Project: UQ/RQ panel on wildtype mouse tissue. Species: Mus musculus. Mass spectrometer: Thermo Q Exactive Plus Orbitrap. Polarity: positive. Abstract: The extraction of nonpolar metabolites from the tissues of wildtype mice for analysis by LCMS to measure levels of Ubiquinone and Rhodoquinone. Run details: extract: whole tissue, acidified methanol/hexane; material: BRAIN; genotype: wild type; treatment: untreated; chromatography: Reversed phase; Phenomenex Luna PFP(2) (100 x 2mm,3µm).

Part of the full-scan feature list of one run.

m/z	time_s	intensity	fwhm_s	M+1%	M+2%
874.474	643	4.6e4	23	-	-
811.603	643	3.8e4	38	-	-
890.463	643	1.5e4	4	-	-
846.450	643	1.4e4	1	-	-
748.246	643	4.6e4	6	-	-
900.579	643	3.1e4	13	-	-
865.434	643	2.9e4	7	-	-
766.167	643	1.4e4	2	-	-
858.512	643	3.6e4	14	-	-
829.470	643	3.5e4	7	-	-
843.572	643	2.5e4	9	-	-
650.522	643	3.3e4	16	-	-
748.310	643	3.6e4	3	-	-
637.520	643	2.0e4	13	-	-
852.509	643	2.0e4	3	-	-
807.584	643	3.6e4	12	-	-
800.514	643	2.2e4	1	-	-
896.457	643	1.5e4	7	-	-
809.589	643	1.5e4	2	-	-
746.503	644	2.8e4	6	-	-
888.586	644	3.2e4	28	-	-
903.597	644	4.5e4	12	-	-
672.522	644	1.5e4	8	-	-
747.613	644	2.1e4	15	-	-
839.425	644	1.7e4	7	-	-
911.559	644	2.2e4	29	-	-
784.489	644	1.9e4	2	-	-
800.521	644	2.6e4	6	55	-
884.530	644	2.4e4	8	-	-
747.501	644	1.5e4	1	-	-
774.247	645	3.3e4	1	-	-
928.754	645	3.3e4	2	-	-
906.627	645	3.3e4	8	-	-
928.775	645	3.1e4	13	-	-
736.559	645	2.6e4	2	-	-
799.533	645	1.6e4	2	-	-
908.527	645	1.6e4	4	-	-
784.999	645	1.5e4	6	-	-
824.455	645	2.7e4	3	-	-
784.588	645	1.8e4	1	-	-
868.461	645	1.8e4	5	-	-
696.506	645	1.5e4	9	-	-
826.482	645	1.5e4	1	-	-
862.452	645	1.5e4	1	-	-
774.839	645	2.9e4	1	-	-
747.511	645	1.8e4	4	-	-
840.440	645	1.8e4	2	-	-
913.450	645	1.4e4	2	-	-
808.587	646	3.4e4	1	-	-
939.463	646	1.5e4	2	-	-
819.494	646	1.7e4	2	-	-
781.547	646	2.8e4	6	-	-
756.551	646	2.8e4	4	-	-
787.489	646	4.7e4	8	-	-
857.530	646	3.0e4	3	-	-
906.627	646	3.0e4	9	-	-
870.446	646	2.5e4	2	-	-
865.454	646	2.1e4	1	-	-
908.528	646	1.7e4	1	-	-
798.533	646	5.2e4	24	-	-
877.575	646	3.6e4	10	-	-
830.473	646	3.0e4	5	-	-
854.471	646	2.2e4	6	-	-
824.445	647	2.1e4	1	-	-
897.471	647	1.9e4	4	-	-
846.457	647	1.7e4	4	-	-
799.533	647	1.5e4	4	-	-
784.588	647	1.7e4	2	-	-
748.311	647	3.4e4	1	60	-
839.418	647	1.8e4	2	-	-
764.237	647	1.4e4	2	-	-
630.549	648	1.9e4	8	-	-
730.590	648	2.7e4	10	-	-
747.497	648	2.5e4	3	-	-
784.605	648	2.3e4	1	-	-
757.554	648	1.5e4	5	-	-
843.588	648	2.1e4	1	-	-
857.523	648	2.6e4	1	-	-
818.485	649	3.0e4	5	-	-
784.591	649	1.6e4	1	-	-
704.583	649	5.3e4	46	-	-
928.749	649	2.6e4	3	-	-
801.521	649	1.7e4	1	-	-
808.590	649	3.4e4	3	-	-
865.435	649	2.6e4	3	-	-
819.491	649	1.9e4	3	-	-
843.588	650	2.3e4	1	-	-
637.522	650	1.9e4	1	-	-
858.509	650	3.2e4	6	-	-
829.466	650	3.0e4	8	-	-
840.439	650	1.8e4	2	-	-
896.459	650	1.7e4	14	90	-
845.461	650	1.5e4	7	-	-
800.527	650	2.8e4	10	-	-
843.572	650	2.1e4	2	-	-
722.505	651	2.4e4	22	-	-
907.525	651	2.2e4	7	-	-
828.459	651	5.3e4	2	-	-
857.530	651	2.7e4	5	-	-
861.449	651	1.6e4	4	-	-
